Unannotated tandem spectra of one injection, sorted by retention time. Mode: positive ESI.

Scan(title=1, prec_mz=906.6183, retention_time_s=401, mz=np.array([264.2659,603.5383,628.6011,629.5473,630.6171,646.6103,664.6174,808.6633,826.6509,826.6836,826.7081,846.5310,848.5925,888.5801,906.6166]), intensity=np.array([102,254,314,86,43,299,74,1000,89,117,78,62,50,128,354]))

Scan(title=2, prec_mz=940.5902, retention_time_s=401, mz=np.array([184.0732,746.5668,940.5920]), intensity=np.array([100,1000,263]))

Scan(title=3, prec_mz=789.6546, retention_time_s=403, mz=np.array([184.0724,604.5354,731.6023]), intensity=np.array([276,155,1000]))

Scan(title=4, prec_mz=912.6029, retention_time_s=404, mz=np.array([184.0724,718.5720,832.6597,912.5966]), intensity=np.array([118,1000,93,223]))

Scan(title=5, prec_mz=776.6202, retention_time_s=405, mz=np.array([184.0733,339.2906,385.2736,386.2772,387.2801,390.2760,391.2796,392.2830,509.2849,510.2884,591.5677,634.5267,635.5301,718.5707,758.5378]), intensity=np.array([237,45,536,1000,683,305,478,245,60,61,366,65,676,377,60]))

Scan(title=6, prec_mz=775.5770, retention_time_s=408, mz=np.array([385.2723,386.2770,390.2756,391.2796,508.2840,509.2851,634.5244,757.5363]), intensity=np.array([898,1000,520,385,57,78,514,69]))

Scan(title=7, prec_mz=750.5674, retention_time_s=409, mz=np.array([203.1795,269.2274,292.2997,361.2739,364.2607,387.2890,390.2767,484.2808,609.5223,732.5295]), intensity=np.array([50,43,43,1000,153,411,682,114,611,62]))

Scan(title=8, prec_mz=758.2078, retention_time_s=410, mz=np.array([184.0734,185.0786,735.5746]), intensity=np.array([1000,52,48]))

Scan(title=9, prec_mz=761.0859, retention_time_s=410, mz=np.array([86.0981,125.0006,184.0735,184.9635,185.0757,758.1427]), intensity=np.array([48,104,1000,45,84,48]))

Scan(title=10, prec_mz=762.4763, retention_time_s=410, mz=np.array([125.0006,184.0736,185.0764,186.0781,760.1443]), intensity=np.array([68,1000,514,273,120]))

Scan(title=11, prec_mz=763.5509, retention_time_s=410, mz=np.array([184.0740,185.0767,186.0781,187.0799,761.1477]), intensity=np.array([1000,468,346,56,64]))

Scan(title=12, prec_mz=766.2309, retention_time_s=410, mz=np.array([184.0728,185.0746,186.0810,187.0798,265.2453,339.2825,478.3217,577.5367,613.4994,624.4832,625.5158,760.5580,760.5745,763.5870]), intensity=np.array([349,154,84,73,67,98,84,85,88,59,1000,49,97,263]))

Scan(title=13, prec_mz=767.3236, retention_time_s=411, mz=np.array([184.0728,478.3266,625.5100,625.5309,626.5191,760.5651,760.5889,761.5782]), intensity=np.array([141,87,47,94,1000,60,70,64]))

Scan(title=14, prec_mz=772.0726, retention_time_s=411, mz=np.array([184.0729,262.2516,313.2737,573.5378,575.5023,577.5163,591.5477,599.4970,600.5073,723.4957,724.4923,753.6047,754.6079,760.5797,761.5823,762.5873,763.5927,772.0728]), intensity=np.array([470,73,42,129,75,51,113,120,80,159,113,376,97,1000,941,71,63,121]))

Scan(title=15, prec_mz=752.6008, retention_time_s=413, mz=np.array([203.1799,361.2726,362.2770,363.2798,387.2875,388.2925,389.2952,390.2756,391.2795,392.2817,485.2849,486.2883,572.5400,609.5215,610.5251,611.5305,734.5358,750.1321]), intensity=np.array([45,577,915,609,54,111,74,374,589,342,86,75,47,63,109,1000,98,46]))

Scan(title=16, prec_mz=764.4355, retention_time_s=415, mz=np.array([184.0731,185.0762,186.0772,187.0806,585.5605,623.5126]), intensity=np.array([1000,484,532,108,41,61]))

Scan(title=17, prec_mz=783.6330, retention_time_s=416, mz=np.array([146.9816,184.0734,578.5215,599.5003,600.5027,723.4935,724.4920,760.5833,761.5872,762.5860,783.6273]), intensity=np.array([31,507,53,25,142,26,244,29,54,47,1000]))

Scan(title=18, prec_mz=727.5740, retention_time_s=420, mz=np.array([337.2738,338.2771,339.2894,340.2928,388.2605,389.2642,390.2757,391.2796,462.2957,463.2982,585.5189,586.5251,709.5300,725.2141]), intensity=np.array([369,370,985,1000,492,493,204,187,78,110,73,847,96,41]))

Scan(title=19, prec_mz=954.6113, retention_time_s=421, mz=np.array([184.0737,760.5820,954.6089]), intensity=np.array([101,1000,233]))

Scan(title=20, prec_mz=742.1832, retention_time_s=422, mz=np.array([184.0732,278.2879,562.5667,580.5731,600.5102,601.5093,601.5441,627.5460,724.5936,724.6088]), intensity=np.array([344,166,145,294,54,1000,109,472,298,595]))

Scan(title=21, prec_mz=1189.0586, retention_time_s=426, mz=np.array([289.1510,937.1047,993.6505,1050.1869,1087.3356,1087.6709,1120.3546,1120.6903,1123.7247,1139.7009,1173.2543,1173.7563,1177.7086,1178.0386,1183.3795,1183.7156,1184.0525,1189.0560]), intensity=np.array([90,79,65,94,74,74,307,290,63,65,92,51,103,87,1000,872,50,73]))

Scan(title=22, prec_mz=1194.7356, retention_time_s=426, mz=np.array([289.1512,937.1011,993.6484,1050.1837,1087.3348,1087.6724,1120.3586,1120.6930,1123.7225,1173.2573,1173.7617,1177.7098,1178.0433,1183.3833,1183.7179,1184.0510,1189.0569,1189.3934]), intensity=np.array([104,105,90,122,84,99,379,368,82,125,86,111,88,1000,812,97,109,93]))

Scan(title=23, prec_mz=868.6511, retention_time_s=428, mz=np.array([184.0737,683.5936,810.5972]), intensity=np.array([113,220,1000]))

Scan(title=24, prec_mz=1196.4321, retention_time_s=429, mz=np.array([289.1515,1051.6964,1088.6752,1089.0112,1121.3611,1121.6949,1122.0320,1122.3624,1141.0323,1174.7548,1175.2565,1179.0468,1179.3748,1184.7195,1185.0536,1185.3889,1190.7230,1191.0465]), intensity=np.array([68,49,51,61,52,242,246,71,48,55,50,80,72,583,1000,259,206,168]))

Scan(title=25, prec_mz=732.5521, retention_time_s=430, mz=np.array([184.0734,535.5056,553.5137,591.5319,732.5608]), intensity=np.array([257,77,60,799,1000]))

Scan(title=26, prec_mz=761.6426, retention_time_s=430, mz=np.array([124.9999,184.0733,185.0763,759.1328]), intensity=np.array([50,1000,336,107]))

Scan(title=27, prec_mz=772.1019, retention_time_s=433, mz=np.array([264.2684,562.5529,574.5543,576.5688,592.5636,610.5743,754.6165]), intensity=np.array([212,79,382,47,430,42,1000]))

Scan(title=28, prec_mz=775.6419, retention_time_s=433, mz=np.array([125.0004,184.0733,185.0763,313.2740,314.2769,339.2888,340.2928,577.5172,578.5200,595.5299,595.5721,596.5312,757.6249,773.1116]), intensity=np.array([52,1000,332,248,190,240,220,185,747,53,40,233,184,115]))

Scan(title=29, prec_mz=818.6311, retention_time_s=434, mz=np.array([184.0732,633.5782,760.5825]), intensity=np.array([263,276,1000]))

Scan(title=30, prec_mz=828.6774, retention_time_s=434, mz=np.array([184.0733,630.6163,648.6247,666.6339,770.5982,810.6780]), intensity=np.array([167,69,197,92,1000,157]))

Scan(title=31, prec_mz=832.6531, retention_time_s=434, mz=np.array([184.0734,647.5936,774.5978,832.6545]), intensity=np.array([140,51,1000,235]))

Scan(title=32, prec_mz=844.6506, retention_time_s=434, mz=np.array([184.0732,659.5945,786.5983]), intensity=np.array([146,1000,906]))

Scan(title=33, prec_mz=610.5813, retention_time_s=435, mz=np.array([59.0629,252.2700,264.2690,282.2786,311.2578,312.2603,313.2650,337.2743,338.2764,339.2804,562.5583,574.5520,575.4933,592.5629,593.5031,610.5773]), intensity=np.array([68,98,481,67,95,210,129,90,220,163,111,278,882,1000,185,482]))

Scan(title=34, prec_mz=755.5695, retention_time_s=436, mz=np.array([252.2688,264.2692,265.2726,390.3069,391.3105,392.3143,563.5557,574.5505,575.5563,577.5717,592.5630,593.5679,613.5494,614.5559]), intensity=np.array([56,415,278,77,106,50,135,179,1000,153,66,325,42,483]))

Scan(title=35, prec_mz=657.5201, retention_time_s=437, mz=np.array([341.3039,342.3098,355.2799,356.2849,450.4299,527.4603,622.5455,639.5124,657.5195]), intensity=np.array([96,89,54,100,165,1000,824,486,215]))

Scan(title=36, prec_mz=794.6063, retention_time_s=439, mz=np.array([184.0733,262.2536,596.5760,614.5858,653.5488,776.6355,794.6019]), intensity=np.array([136,25,22,67,281,152,1000]))

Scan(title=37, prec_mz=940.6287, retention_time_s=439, mz=np.array([184.0732,746.6025,940.6284]), intensity=np.array([101,1000,212]))

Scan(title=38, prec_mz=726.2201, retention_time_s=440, mz=np.array([335.2689,337.2714,339.2915,363.2947,388.2577,388.2775,390.2773,392.3003,585.5096,585.5285,682.4752,682.4991,683.4784]), intensity=np.array([460,327,1000,154,347,192,160,128,118,599,85,254,212]))

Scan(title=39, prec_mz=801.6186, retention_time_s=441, mz=np.array([184.0732,185.0769,337.2728,338.2760,339.2896,340.2914,341.3031,342.3086,603.5341,603.5716,604.5352,620.5836,621.5910,622.5454,639.6068,702.5433,783.6401,801.6185]), intensity=np.array([119,17,28,23,57,45,43,37,26,20,165,10,41,49,19,39,102,1000]))

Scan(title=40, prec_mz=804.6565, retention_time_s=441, mz=np.array([184.0732,746.6027,804.6502]), intensity=np.array([162,1000,155]))

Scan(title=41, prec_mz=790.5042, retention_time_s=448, mz=np.array([125.0002,184.0733,185.0762,186.0779,788.0815]), intensity=np.array([51,1000,485,213,117]))

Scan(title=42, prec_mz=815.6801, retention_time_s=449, mz=np.array([184.0732,185.0759,262.2506,339.2877,600.5672,618.5783,728.5547,780.6281,798.6416]), intensity=np.array([1000,161,61,58,223,333,145,808,475]))

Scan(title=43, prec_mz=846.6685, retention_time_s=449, mz=np.array([184.0733,661.6092,788.6119]), intensity=np.array([117,1000,955]))

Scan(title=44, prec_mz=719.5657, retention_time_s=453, mz=np.array([184.0737,281.3053,294.2859,326.2802,327.2813,339.2893,340.2943,341.2959,342.2989,378.2766,379.2795,380.2819,381.2851,465.3126,577.5319,578.5465,701.5588,719.5678]), intensity=np.array([25,11,14,20,12,55,125,146,53,30,66,58,34,17,16,186,19,1000]))

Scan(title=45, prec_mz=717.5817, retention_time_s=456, mz=np.array([293.2840,294.2865,325.2736,326.2766,339.2891,340.2929,378.2764,379.2799,392.2928,393.2959,462.2968,463.3001,575.5394,576.5413,699.5483]), intensity=np.array([47,55,161,152,956,1000,462,435,76,76,54,76,46,603,73]))

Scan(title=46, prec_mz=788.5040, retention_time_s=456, mz=np.array([86.0980,125.0005,184.0733,184.8508,184.9631,185.0711,185.1689,524.3712,786.0889]), intensity=np.array([44,99,1000,52,74,68,42,85,228]))

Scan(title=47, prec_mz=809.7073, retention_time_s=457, mz=np.array([262.2531,263.2564,264.2686,265.2720,611.5931,628.5998,629.6028,647.6130,791.6533]), intensity=np.array([117,75,96,62,169,91,509,74,1000]))

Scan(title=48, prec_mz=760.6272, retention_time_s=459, mz=np.array([184.0737,313.2735,339.2899,563.5374,580.5922,581.5478,598.6017,619.5631,758.1505]), intensity=np.array([1000,180,75,380,67,256,103,44,42]))

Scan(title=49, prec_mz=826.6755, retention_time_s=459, mz=np.array([262.2532,264.2686,611.5947,628.5997,629.6025,646.6108,664.6205,766.5035,791.6548,808.6639,809.6656,826.6680]), intensity=np.array([43,41,73,91,239,698,1000,54,668,91,518,880]))

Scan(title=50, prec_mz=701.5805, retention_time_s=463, mz=np.array([59.0631,184.0802,311.2627,383.1560,439.2195,495.2424,495.2660,551.3429,560.5284,562.7614,607.3828,680.6628,701.5759]), intensity=np.array([254,25,41,18,29,10,23,41,22,22,37,24,1000]))

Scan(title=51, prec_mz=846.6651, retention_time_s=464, mz=np.array([184.0735,661.6106,667.6400,788.6134,829.6922,846.6570]), intensity=np.array([123,187,64,1000,75,202]))

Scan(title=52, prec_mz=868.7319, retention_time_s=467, mz=np.array([59.0623,184.0736,185.0754,186.0768,389.3085,390.3031,392.2933,630.6177,648.6272,683.6014,780.5821,781.5878,792.6463,810.5844,810.6053,810.6683,850.6760,868.7292]), intensity=np.array([30,220,46,24,34,32,26,63,177,62,39,222,17,27,61,110,60,1000]))

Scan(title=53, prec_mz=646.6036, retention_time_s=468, mz=np.array([252.2681,264.2685,282.2772,600.6063,616.6000,628.6006,646.6094]), intensity=np.array([86,357,60,16,83,304,1000]))

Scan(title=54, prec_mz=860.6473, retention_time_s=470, mz=np.array([184.0719,675.6261,802.6266,860.6505]), intensity=np.array([135,929,991,1000]))

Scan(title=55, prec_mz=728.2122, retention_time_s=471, mz=np.array([339.2892,390.2764,462.2950,587.5350]), intensity=np.array([1000,497,65,325]))

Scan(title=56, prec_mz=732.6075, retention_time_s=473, mz=np.array([308.3010,309.3028,339.2890,340.2925,341.2958,392.2921,393.2950,394.2980,463.2999,464.3014,589.5526,590.5543,591.5643,714.5652]), intensity=np.array([62,44,568,873,551,276,446,274,59,55,43,80,1000,69]))

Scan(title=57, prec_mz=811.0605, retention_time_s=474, mz=np.array([252.2680,264.2673,282.2783,600.6035,612.6028,614.6191,630.6118,631.6204,648.6243,792.6621,793.6667]), intensity=np.array([66,408,93,66,386,75,895,93,121,1000,187]))

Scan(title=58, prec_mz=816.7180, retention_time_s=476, mz=np.array([184.0733,185.0764,186.0775,798.6786]), intensity=np.array([1000,379,259,89]))

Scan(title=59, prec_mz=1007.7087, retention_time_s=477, mz=np.array([184.0731,813.6799,1007.7076]), intensity=np.array([128,1000,195]))

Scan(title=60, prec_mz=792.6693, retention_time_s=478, mz=np.array([252.2676,264.2684,282.2792,600.6034,612.6045,614.6206,630.6147,790.1252,792.6626]), intensity=np.array([21,216,25,24,160,44,79,14,1000]))

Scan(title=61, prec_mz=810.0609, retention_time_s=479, mz=np.array([264.2682,612.6047,630.6144,648.6248,792.6641]), intensity=np.array([235,180,536,78,1000]))

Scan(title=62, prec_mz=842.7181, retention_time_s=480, mz=np.array([59.0628,184.0729,185.0778,186.0791,264.2677,586.5895,604.6005,622.6100,643.6185,644.6230,662.6353,680.6478,766.6516,784.6658,824.6833,832.6538]), intensity=np.array([144,773,88,46,141,103,415,61,47,159,155,74,1000,242,488,76]))

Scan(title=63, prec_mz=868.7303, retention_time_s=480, mz=np.array([59.0633,264.2685,612.6056,630.6138,648.6268,792.6660,810.6747,868.7266]), intensity=np.array([39,37,32,145,23,330,95,1000]))

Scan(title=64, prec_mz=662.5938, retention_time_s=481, mz=np.array([203.1800,217.1928,297.2575,313.2728,315.2670,339.2873,341.3036,361.2740,363.2893,389.3029,627.5311,645.5419]), intensity=np.array([41,57,104,766,230,207,182,53,53,612,594,1000]))

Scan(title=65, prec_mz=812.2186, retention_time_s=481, mz=np.array([262.2516,263.2551,264.2675,265.2713,613.6082,614.6129,630.6153,631.6190,632.6246,649.6293,650.6381,793.6706,794.6740]), intensity=np.array([89,62,243,167,169,55,97,512,193,56,74,1000,456]))

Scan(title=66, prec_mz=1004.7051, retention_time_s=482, mz=np.array([116.9672,195.0343,264.2682,612.6046,630.6129,648.6187,792.6654,810.5955,810.6724,987.7367,1004.7063]), intensity=np.array([18,259,21,42,147,17,387,37,165,16,1000]))

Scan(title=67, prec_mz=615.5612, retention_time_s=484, mz=np.array([312.2642,313.2707,314.2734,315.2791,316.2830,339.2893,340.2898,341.2981,342.3000,343.3083,344.3127,578.5172,579.5197,580.5252,598.5303,615.5596]), intensity=np.array([48,88,151,160,69,73,145,183,126,56,42,51,51,1000,83,404]))

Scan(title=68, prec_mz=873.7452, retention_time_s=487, mz=np.array([184.0731,624.6201,688.6262,815.6939]), intensity=np.array([210,41,270,1000]))

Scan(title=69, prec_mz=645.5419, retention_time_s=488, mz=np.array([189.1642,203.1799,245.2277,259.2424,269.2270,287.2375,341.3053,361.2734,627.5303,645.5401]), intensity=np.array([31,57,21,30,125,307,409,94,96,1000]))

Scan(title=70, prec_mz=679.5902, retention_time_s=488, mz=np.array([59.0628,263.2405,264.2407,379.2803,380.2846,381.3005,382.3023,407.3144,408.3167,436.3537,573.4881,574.4880,602.5197,632.6528,644.5195,661.6226,662.5391]), intensity=np.array([333,54,77,195,224,598,647,554,779,40,168,1000,257,47,73,159,205]))

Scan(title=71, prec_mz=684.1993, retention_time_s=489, mz=np.array([207.0298,221.0857,267.0009,281.0497,295.1043,324.9878,341.0174,355.0700,359.0332,400.9825,429.0866,445.1219,684.1987]), intensity=np.array([30,56,20,38,16,13,197,140,16,22,296,15,1000]))

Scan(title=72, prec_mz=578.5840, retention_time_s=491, mz=np.array([266.2838,284.2940,312.3242,560.5735,578.5828]), intensity=np.array([356,56,127,359,1000]))

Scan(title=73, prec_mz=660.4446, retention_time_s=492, mz=np.array([59.0679,250.2438,252.2661,262.2501,264.2699,269.2503,276.2661,287.2345,287.2565,290.2747,339.2836,342.3087,628.6146,630.6141,642.6014,642.6203]), intensity=np.array([98,50,151,1000,550,209,106,216,54,217,351,176,239,639,564,777]))

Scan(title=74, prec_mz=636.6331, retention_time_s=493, mz=np.array([59.0641,264.2692,282.2779,600.6098,601.5203,618.6169,636.6330]), intensity=np.array([86,481,70,96,81,1000,971]))

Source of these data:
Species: Mus musculus
Method: QTOF positive mode
Material: sciatic nerve
Strain: BKS (C57BLKS/J)
Genotype: db/+ heterozygote
Treatment: control diet
Time: 36 weeks of age
Title: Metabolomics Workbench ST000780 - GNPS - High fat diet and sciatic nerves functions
